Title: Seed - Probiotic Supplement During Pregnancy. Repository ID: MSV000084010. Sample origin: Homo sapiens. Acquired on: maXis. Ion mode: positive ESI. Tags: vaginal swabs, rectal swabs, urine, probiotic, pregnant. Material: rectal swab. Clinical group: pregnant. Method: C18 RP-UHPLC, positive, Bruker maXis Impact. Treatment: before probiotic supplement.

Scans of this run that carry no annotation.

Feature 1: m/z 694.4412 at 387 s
15-100%: [661.4044	661.9061	662.4071	691.4067	669.3878]
0-15%: [133.0852	669.8882	89.0585	662.9108	144.0765	691.9087	451.2336	495.2614	247.2075	690.9088	407.2094	291.2337	177.1118	166.0914	670.3925	692.4123	363.1805]

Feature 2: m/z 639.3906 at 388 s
15-100%: [639.3892]
0-15%: [636.3804	133.0855	636.8824	89.0584	121.0638	247.2065	596.3323	177.1111	637.3847	291.2339]

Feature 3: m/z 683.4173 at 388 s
15-100%: [683.4161]
0-15%: [680.4073	133.0850	365.1377	366.1445	680.9069	617.3729	89.0585	177.1117	247.2072	291.2314]

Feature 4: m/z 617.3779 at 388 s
15-100%: [617.3756]
0-15%: [614.3676	540.0118	133.0852	614.8680	121.0639	89.0585	247.2070	574.3217	615.3719	177.1116	558.0219	477.9953]

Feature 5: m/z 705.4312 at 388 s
15-100%: [705.4301	365.1379]
0-15%: [366.1422	133.0847	639.8940	639.3885	702.4213]

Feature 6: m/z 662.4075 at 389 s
15-100%: [662.4066]
0-15%: [365.1405	659.4001	133.0850	595.3605	247.2075	177.1126]

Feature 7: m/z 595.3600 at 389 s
15-100%: [595.3591]
0-15%: [592.3499	133.0842	592.8523	121.0630	593.3536	89.0578	247.2052	552.3044]

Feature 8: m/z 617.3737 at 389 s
15-100%: [617.3724]
0-15%: [540.0099	614.3646	477.9915	133.0845	614.8643	615.3685	558.0193	614.6971	121.0628	615.0318	475.9950	89.0576	247.2037	455.9892	393.9718	413.9799]

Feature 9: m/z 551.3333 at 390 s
15-100%: [551.3323]
0-15%: [548.3246	121.0625	133.0849	548.8269	89.0581	247.2055	177.1124	549.3292	508.2802	165.0902	124.0794]

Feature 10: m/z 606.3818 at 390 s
15-100%: [573.3459	573.8494	574.3487	451.2331]
0-15%: [581.3304	407.2044	409.3459	133.0840	247.2029	603.3499	581.8314	574.8522	89.0578	365.1352	121.0649	495.2559	602.8488	233.0703	144.0754	177.1105	291.2292	559.3163	603.8519	363.1759	173.0968	452.2339	165.0875]

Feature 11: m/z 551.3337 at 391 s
15-100%: [551.3327]
0-15%: [548.3226	548.8278	133.0852	89.0581	121.0635	549.3322	247.2038	508.2815	488.2637	331.1745]

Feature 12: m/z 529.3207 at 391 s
15-100%: [529.3193]
0-15%: [526.8135	526.3104	121.0629	89.0584	133.0841	527.3140	247.2059]
